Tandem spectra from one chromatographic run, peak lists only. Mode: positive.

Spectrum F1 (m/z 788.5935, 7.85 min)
89.057 / 100, 117.090 / 160, 133.085 / 150, 265.161 / 103, 309.191 / 116, 313.306 / 324, 357.336 / 263, 365.135 / 124, 503.308 / 105, 547.335 / 137, 737.558 / 92, 771.582 / 1000, 772.586 / 519, 773.587 / 189

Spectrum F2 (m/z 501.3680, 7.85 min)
125.094 / 207, 227.126 / 727, 228.130 / 68, 245.138 / 342, 246.136 / 92, 313.272 / 310, 314.278 / 62, 325.276 / 66, 405.361 / 143, 462.284 / 60, 483.367 / 1000, 484.370 / 474, 487.395 / 66, 499.379 / 64

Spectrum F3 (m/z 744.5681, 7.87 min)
117.087 / 90, 133.085 / 175, 177.111 / 173, 221.133 / 90, 309.190 / 128, 314.310 / 102, 337.103 / 199, 357.341 / 220, 503.306 / 215, 727.555 / 1000, 728.561 / 459, 729.559 / 123, 729.600 / 123, 741.416 / 83

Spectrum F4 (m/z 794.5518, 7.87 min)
310.187 / 500, 337.107 / 451, 365.137 / 774, 366.140 / 516, 378.190 / 532, 462.279 / 451, 519.829 / 435, 641.483 / 613, 790.550 / 516, 790.611 / 1000, 791.500 / 451, 791.536 / 822, 791.610 / 855, 792.592 / 468

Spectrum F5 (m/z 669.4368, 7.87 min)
133.085 / 87, 227.130 / 117, 311.293 / 1000, 312.298 / 99, 313.300 / 66, 325.194 / 66, 353.266 / 74, 411.242 / 62, 415.239 / 66, 653.474 / 64, 657.977 / 113, 666.469 / 690, 666.974 / 495, 667.477 / 410

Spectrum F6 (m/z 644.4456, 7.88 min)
133.086 / 72, 144.072 / 27, 157.085 / 32, 227.125 / 37, 311.294 / 1000, 312.296 / 283, 313.299 / 41, 455.356 / 32, 607.431 / 37, 635.949 / 35, 636.444 / 49, 636.949 / 29, 641.451 / 36, 641.491 / 43

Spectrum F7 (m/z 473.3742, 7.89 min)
127.073 / 28, 143.104 / 29, 199.132 / 64, 217.143 / 324, 218.147 / 38, 239.237 / 218, 240.237 / 32, 313.273 / 415, 314.278 / 84, 331.283 / 51, 411.318 / 29, 455.371 / 1000, 456.375 / 338, 457.374 / 44

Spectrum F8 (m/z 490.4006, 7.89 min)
125.098 / 48, 143.105 / 49, 199.136 / 59, 217.142 / 153, 239.237 / 85, 243.146 / 40, 313.272 / 178, 331.281 / 133, 455.372 / 1000, 456.376 / 358, 457.377 / 66, 487.323 / 82, 487.828 / 51, 488.319 / 62

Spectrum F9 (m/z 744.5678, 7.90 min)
113.064 / 168, 131.071 / 312, 133.086 / 272, 177.114 / 168, 265.170 / 220, 283.265 / 208, 313.306 / 254, 337.103 / 179, 357.332 / 191, 421.994 / 162, 503.303 / 191, 727.555 / 1000, 728.561 / 428, 729.561 / 225

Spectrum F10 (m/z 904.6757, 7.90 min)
115.111 / 251, 173.152 / 449, 231.194 / 276, 232.194 / 156, 234.131 / 115, 307.249 / 185, 347.282 / 198, 383.317 / 123, 442.315 / 123, 749.528 / 111, 885.663 / 123, 887.657 / 264, 888.670 / 206, 902.678 / 1000

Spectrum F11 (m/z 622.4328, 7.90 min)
133.085 / 89, 177.110 / 48, 267.272 / 31, 295.186 / 37, 311.294 / 1000, 312.296 / 158, 313.303 / 34, 333.189 / 28, 613.335 / 28, 613.934 / 147, 614.430 / 92, 616.412 / 68, 619.462 / 32, 620.426 / 43

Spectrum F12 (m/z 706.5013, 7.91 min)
105.070 / 79, 164.076 / 213, 184.142 / 83, 365.136 / 1000, 366.138 / 327, 367.143 / 133, 377.332 / 83, 542.460 / 89, 685.527 / 159, 686.481 / 83, 702.561 / 336, 703.571 / 263, 704.470 / 143, 704.561 / 155

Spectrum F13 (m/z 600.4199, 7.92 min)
109.104 / 46, 119.085 / 37, 133.085 / 36, 311.294 / 1000, 312.298 / 279, 313.302 / 47, 365.134 / 34, 586.461 / 40, 587.451 / 33, 591.913 / 92, 592.416 / 144, 593.422 / 36, 594.889 / 36, 598.452 / 54

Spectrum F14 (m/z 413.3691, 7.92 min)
105.069 / 62, 117.069 / 69, 123.117 / 43, 147.116 / 49, 159.115 / 63, 173.130 / 39, 213.160 / 49, 225.157 / 39, 255.211 / 42, 395.365 / 269, 396.370 / 76, 397.371 / 41, 411.360 / 1000, 413.375 / 433

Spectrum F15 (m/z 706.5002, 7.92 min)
99.061 / 56, 125.099 / 68, 144.094 / 61, 149.064 / 63, 234.141 / 68, 365.135 / 1000, 366.140 / 401, 413.213 / 75, 431.229 / 105, 447.249 / 59, 542.439 / 232, 543.635 / 59, 702.574 / 183, 704.436 / 105

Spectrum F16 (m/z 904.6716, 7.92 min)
173.153 / 357, 214.144 / 106, 231.193 / 227, 241.188 / 118, 268.007 / 118, 271.173 / 106, 289.235 / 247, 347.273 / 153, 455.361 / 129, 545.374 / 153, 886.583 / 114, 887.654 / 149, 901.559 / 110, 902.676 / 1000

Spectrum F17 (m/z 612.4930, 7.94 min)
133.085 / 188, 177.111 / 119, 178.116 / 60, 221.138 / 72, 265.162 / 68, 313.310 / 142, 314.315 / 46, 327.204 / 61, 357.335 / 172, 371.225 / 150, 455.368 / 37, 595.478 / 1000, 596.481 / 582, 597.484 / 63

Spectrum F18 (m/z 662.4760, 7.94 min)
107.091 / 227, 124.081 / 227, 141.107 / 227, 169.098 / 236, 199.111 / 236, 209.120 / 227, 241.116 / 227, 315.281 / 245, 365.143 / 600, 641.501 / 345, 658.534 / 636, 659.420 / 336, 659.538 / 1000, 660.518 / 400

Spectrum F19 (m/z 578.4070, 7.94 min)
133.086 / 91, 250.254 / 66, 262.251 / 96, 311.293 / 1000, 312.296 / 203, 313.302 / 46, 537.353 / 44, 538.367 / 44, 562.520 / 110, 563.527 / 79, 569.903 / 218, 570.407 / 113, 570.906 / 50, 572.390 / 56

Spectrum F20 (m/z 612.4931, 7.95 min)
133.085 / 91, 177.112 / 88, 221.138 / 56, 265.164 / 39, 309.190 / 28, 313.309 / 107, 357.336 / 68, 358.339 / 29, 371.226 / 122, 372.228 / 26, 507.421 / 24, 595.477 / 1000, 596.480 / 263, 597.481 / 73

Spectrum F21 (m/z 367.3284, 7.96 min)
95.084 / 56, 105.070 / 63, 107.086 / 96, 117.070 / 73, 133.101 / 94, 145.100 / 169, 147.115 / 126, 159.115 / 135, 161.131 / 65, 173.132 / 91, 215.179 / 54, 241.197 / 85, 247.240 / 92, 365.134 / 1000

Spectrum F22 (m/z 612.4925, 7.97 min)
133.086 / 92, 161.115 / 59, 177.112 / 89, 178.117 / 53, 221.137 / 55, 265.165 / 55, 269.280 / 67, 313.311 / 96, 357.336 / 116, 371.227 / 155, 595.477 / 1000, 596.479 / 269, 597.484 / 131, 610.453 / 53

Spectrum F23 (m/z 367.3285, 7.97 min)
105.071 / 97, 131.084 / 129, 133.099 / 96, 135.112 / 106, 143.084 / 64, 145.100 / 123, 147.117 / 81, 159.115 / 71, 199.148 / 88, 219.209 / 61, 233.225 / 59, 241.192 / 74, 247.242 / 92, 365.135 / 1000

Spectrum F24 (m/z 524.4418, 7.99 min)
133.085 / 108, 177.112 / 78, 221.138 / 25, 283.175 / 191, 313.309 / 79, 357.334 / 33, 507.425 / 1000, 508.427 / 267, 509.431 / 51

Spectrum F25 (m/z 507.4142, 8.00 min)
133.085 / 933, 134.089 / 246, 177.111 / 709, 178.119 / 227, 195.119 / 182, 221.137 / 198, 225.254 / 153, 265.161 / 160, 283.175 / 1000, 313.308 / 342, 314.312 / 185, 427.336 / 243, 463.401 / 160, 505.351 / 166

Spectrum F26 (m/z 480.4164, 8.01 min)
133.085 / 155, 177.112 / 52, 239.148 / 230, 240.148 / 22, 313.309 / 52, 357.336 / 21, 419.371 / 22, 463.398 / 1000, 464.402 / 240, 465.404 / 51, 480.423 / 47

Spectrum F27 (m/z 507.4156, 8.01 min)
133.084 / 1000, 177.110 / 363, 195.126 / 139, 225.260 / 171, 239.151 / 171, 283.172 / 996, 284.173 / 151, 313.309 / 291, 427.338 / 853, 428.344 / 215, 463.396 / 239, 464.402 / 116, 492.413 / 120, 505.353 / 120

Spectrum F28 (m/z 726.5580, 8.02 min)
97.098 / 376, 227.126 / 244, 265.142 / 224, 365.137 / 336, 435.235 / 229, 436.240 / 224, 453.248 / 483, 471.254 / 312, 521.387 / 283, 539.386 / 234, 540.392 / 224, 691.486 / 356, 692.478 / 371, 709.541 / 1000

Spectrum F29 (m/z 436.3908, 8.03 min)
133.085 / 129, 177.111 / 70, 195.122 / 264, 196.124 / 35, 313.310 / 37, 419.372 / 1000, 420.376 / 237, 421.379 / 45

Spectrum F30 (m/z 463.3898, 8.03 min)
133.085 / 727, 134.087 / 157, 141.163 / 150, 177.111 / 336, 195.120 / 199, 221.135 / 136, 225.256 / 185, 226.261 / 136, 239.148 / 860, 240.157 / 269, 313.310 / 133, 419.370 / 259, 447.355 / 119, 463.396 / 1000

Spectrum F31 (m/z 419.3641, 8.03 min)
111.115 / 68, 133.086 / 563, 134.089 / 99, 151.098 / 350, 155.177 / 94, 169.193 / 79, 177.112 / 292, 195.122 / 1000, 196.124 / 182, 225.258 / 72, 269.281 / 73, 313.312 / 147, 375.341 / 73, 401.334 / 66

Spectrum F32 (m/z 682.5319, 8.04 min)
124.121 / 108, 133.085 / 340, 177.112 / 215, 221.137 / 142, 337.104 / 302, 338.106 / 128, 365.135 / 382, 383.343 / 122, 415.246 / 118, 665.517 / 1000, 666.526 / 601, 667.520 / 187, 679.451 / 180, 680.455 / 160

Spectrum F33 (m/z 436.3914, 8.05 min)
133.085 / 97, 177.112 / 61, 195.122 / 299, 196.125 / 27, 313.309 / 36, 419.373 / 1000, 420.375 / 239, 421.379 / 30

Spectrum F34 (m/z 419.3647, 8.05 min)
97.100 / 77, 113.132 / 68, 127.150 / 61, 133.085 / 540, 151.098 / 97, 169.195 / 58, 177.112 / 234, 195.121 / 1000, 196.128 / 86, 225.257 / 89, 313.306 / 121, 357.335 / 62, 375.345 / 58, 419.371 / 955

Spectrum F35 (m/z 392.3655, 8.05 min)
107.070 / 29, 111.114 / 26, 133.085 / 203, 141.160 / 34, 151.096 / 1000, 152.098 / 64, 155.179 / 29, 225.257 / 36, 269.282 / 26, 313.306 / 74, 331.317 / 22, 375.346 / 782, 376.349 / 223, 377.348 / 32

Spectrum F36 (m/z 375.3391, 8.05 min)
107.070 / 106, 113.131 / 112, 131.087 / 79, 133.086 / 495, 134.093 / 85, 141.162 / 179, 151.095 / 1000, 152.098 / 188, 153.102 / 97, 187.154 / 85, 199.000 / 100, 225.257 / 125, 337.109 / 82, 375.345 / 310

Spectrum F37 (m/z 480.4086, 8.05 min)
107.052 / 76, 115.110 / 102, 133.085 / 132, 173.158 / 102, 177.092 / 136, 177.122 / 85, 225.259 / 93, 239.149 / 282, 307.256 / 76, 313.311 / 115, 357.336 / 76, 463.398 / 1000, 464.400 / 240, 465.400 / 79

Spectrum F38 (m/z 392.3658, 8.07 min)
133.085 / 180, 134.088 / 21, 141.164 / 54, 151.096 / 919, 152.100 / 66, 155.179 / 32, 225.256 / 44, 269.281 / 31, 313.306 / 67, 314.314 / 25, 353.299 / 25, 375.346 / 1000, 376.348 / 246, 377.355 / 65

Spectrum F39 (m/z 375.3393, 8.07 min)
107.067 / 86, 116.970 / 65, 127.145 / 127, 133.085 / 354, 151.095 / 1000, 152.100 / 124, 155.173 / 62, 156.978 / 62, 169.028 / 65, 195.136 / 71, 209.051 / 74, 245.069 / 80, 273.138 / 68, 325.208 / 65

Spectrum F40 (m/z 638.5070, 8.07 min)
133.084 / 115, 133.100 / 142, 141.117 / 121, 177.112 / 103, 227.133 / 91, 265.162 / 103, 295.190 / 112, 337.103 / 112, 353.213 / 173, 383.344 / 94, 427.373 / 103, 621.487 / 1000, 622.498 / 267, 623.504 / 124

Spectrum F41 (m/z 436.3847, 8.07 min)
133.085 / 179, 141.163 / 111, 161.129 / 77, 177.113 / 123, 183.215 / 83, 195.123 / 284, 279.207 / 80, 313.305 / 96, 314.304 / 77, 418.427 / 80, 419.372 / 1000, 420.376 / 528, 421.386 / 96, 434.360 / 102

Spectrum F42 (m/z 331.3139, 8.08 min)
105.033 / 181, 107.070 / 562, 111.120 / 49, 125.128 / 47, 149.059 / 1000, 150.062 / 111, 151.061 / 49, 151.096 / 51, 166.084 / 47, 181.162 / 47, 183.209 / 86, 215.073 / 53, 215.137 / 51, 308.917 / 58

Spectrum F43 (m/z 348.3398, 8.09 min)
107.070 / 1000, 108.075 / 62, 111.112 / 68, 127.145 / 116, 155.179 / 102, 167.182 / 71, 169.196 / 68, 203.137 / 60, 225.252 / 74, 236.987 / 68, 269.291 / 68, 306.716 / 74, 331.319 / 969, 332.323 / 170

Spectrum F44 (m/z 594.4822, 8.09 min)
133.085 / 160, 177.111 / 84, 221.140 / 131, 265.166 / 72, 283.264 / 90, 327.198 / 104, 339.327 / 155, 383.353 / 98, 533.444 / 78, 577.465 / 1000, 578.469 / 372, 579.470 / 98, 591.419 / 86, 594.490 / 912

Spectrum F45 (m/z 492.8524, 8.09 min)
115.110 / 394, 173.152 / 290, 185.133 / 197, 214.155 / 237, 231.196 / 219, 233.174 / 179, 243.172 / 201, 481.870 / 502, 482.371 / 455, 484.346 / 505, 484.846 / 247, 485.346 / 183, 490.381 / 215, 492.859 / 1000

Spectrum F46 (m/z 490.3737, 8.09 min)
115.111 / 186, 173.153 / 205, 175.130 / 205, 231.196 / 118, 272.201 / 199, 298.741 / 152, 327.290 / 130, 454.360 / 121, 481.866 / 1000, 482.374 / 298, 482.876 / 186, 484.347 / 426, 484.852 / 329, 485.348 / 208

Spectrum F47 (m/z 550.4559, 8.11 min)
133.086 / 79, 177.114 / 114, 178.114 / 70, 221.139 / 76, 239.141 / 72, 283.172 / 323, 284.181 / 87, 339.326 / 134, 450.389 / 65, 471.367 / 220, 472.376 / 105, 533.440 / 1000, 534.443 / 332, 535.442 / 90

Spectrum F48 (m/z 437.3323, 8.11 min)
95.085 / 482, 107.091 / 518, 109.101 / 822, 171.123 / 536, 183.097 / 482, 187.147 / 1000, 195.119 / 518, 198.116 / 572, 213.123 / 536, 263.176 / 589, 299.205 / 518, 337.260 / 679, 419.364 / 839, 420.383 / 554

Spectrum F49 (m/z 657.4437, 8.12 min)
125.096 / 109, 213.112 / 476, 227.127 / 558, 313.274 / 143, 383.205 / 675, 384.206 / 150, 401.215 / 1000, 402.220 / 217, 469.350 / 297, 470.354 / 110, 483.366 / 363, 484.372 / 106, 639.447 / 568, 640.447 / 230

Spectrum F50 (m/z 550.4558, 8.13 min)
133.104 / 66, 175.112 / 71, 179.107 / 68, 283.262 / 66, 350.201 / 66, 450.388 / 214, 467.412 / 63, 471.363 / 1000, 472.364 / 197, 473.366 / 73, 533.436 / 290, 534.438 / 163, 547.389 / 83, 550.463 / 187

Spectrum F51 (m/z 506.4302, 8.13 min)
133.085 / 112, 139.163 / 41, 177.112 / 65, 200.142 / 39, 239.145 / 270, 240.154 / 45, 383.346 / 45, 427.337 / 64, 489.412 / 1000, 490.418 / 191, 491.419 / 100, 492.412 / 42, 504.374 / 49, 506.436 / 119

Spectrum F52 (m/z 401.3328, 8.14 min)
96.091 / 148, 105.069 / 234, 107.084 / 156, 115.056 / 275, 117.069 / 180, 119.082 / 246, 157.097 / 164, 175.110 / 242, 185.132 / 189, 215.180 / 160, 229.178 / 558, 291.266 / 1000, 292.271 / 168, 383.314 / 455

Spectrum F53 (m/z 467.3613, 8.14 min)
96.089 / 223, 109.100 / 438, 133.089 / 455, 135.123 / 240, 141.112 / 223, 177.112 / 215, 192.181 / 231, 209.114 / 322, 407.330 / 455, 423.315 / 1000, 424.322 / 967, 425.378 / 438, 449.380 / 388, 465.356 / 339

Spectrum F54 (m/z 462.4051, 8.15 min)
89.059 / 51, 109.099 / 90, 133.086 / 189, 175.146 / 53, 195.122 / 610, 277.289 / 86, 339.335 / 62, 409.342 / 109, 423.318 / 339, 424.331 / 90, 427.361 / 84, 428.355 / 62, 445.387 / 1000, 446.393 / 224

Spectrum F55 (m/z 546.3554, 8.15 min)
123.113 / 101, 133.083 / 191, 177.109 / 150, 313.272 / 114, 449.381 / 1000, 450.387 / 362, 451.387 / 120, 466.407 / 379, 467.348 / 106, 467.413 / 191, 468.357 / 180, 509.389 / 101, 544.377 / 106, 544.420 / 125

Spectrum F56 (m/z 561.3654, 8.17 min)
98.976 / 472, 111.078 / 453, 117.093 / 490, 121.105 / 528, 123.044 / 453, 157.127 / 490, 160.089 / 453, 219.920 / 453, 227.199 / 905, 256.016 / 490, 256.166 / 472, 269.721 / 528, 558.894 / 472, 559.380 / 1000

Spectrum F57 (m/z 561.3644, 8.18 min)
107.083 / 369, 120.068 / 400, 124.041 / 354, 151.074 / 354, 171.105 / 354, 198.136 / 354, 215.169 / 369, 315.274 / 369, 346.128 / 354, 350.715 / 415, 365.166 / 354, 405.695 / 338, 523.385 / 1000, 559.381 / 616

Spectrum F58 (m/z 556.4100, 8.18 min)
119.089 / 70, 129.074 / 80, 143.081 / 65, 163.106 / 120, 164.117 / 65, 227.127 / 123, 283.153 / 606, 284.159 / 133, 313.270 / 634, 314.274 / 163, 521.383 / 1000, 522.384 / 398, 523.379 / 165, 554.327 / 63

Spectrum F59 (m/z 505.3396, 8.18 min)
127.111 / 71, 149.098 / 71, 199.129 / 97, 211.210 / 68, 229.145 / 97, 239.232 / 126, 271.189 / 68, 283.268 / 76, 294.804 / 68, 310.285 / 112, 334.211 / 74, 366.143 / 74, 467.366 / 71, 505.347 / 1000

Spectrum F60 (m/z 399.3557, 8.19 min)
95.085 / 148, 105.070 / 164, 119.086 / 199, 144.088 / 117, 159.113 / 274, 161.130 / 145, 171.133 / 117, 241.194 / 167, 311.276 / 126, 381.350 / 1000, 382.355 / 246, 397.324 / 167, 397.351 / 240, 399.361 / 776

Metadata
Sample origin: Homo sapiens
Mass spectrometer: maXis
Study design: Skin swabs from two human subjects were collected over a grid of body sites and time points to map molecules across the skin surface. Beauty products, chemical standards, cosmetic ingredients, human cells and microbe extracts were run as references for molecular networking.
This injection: material: skin swab
Project: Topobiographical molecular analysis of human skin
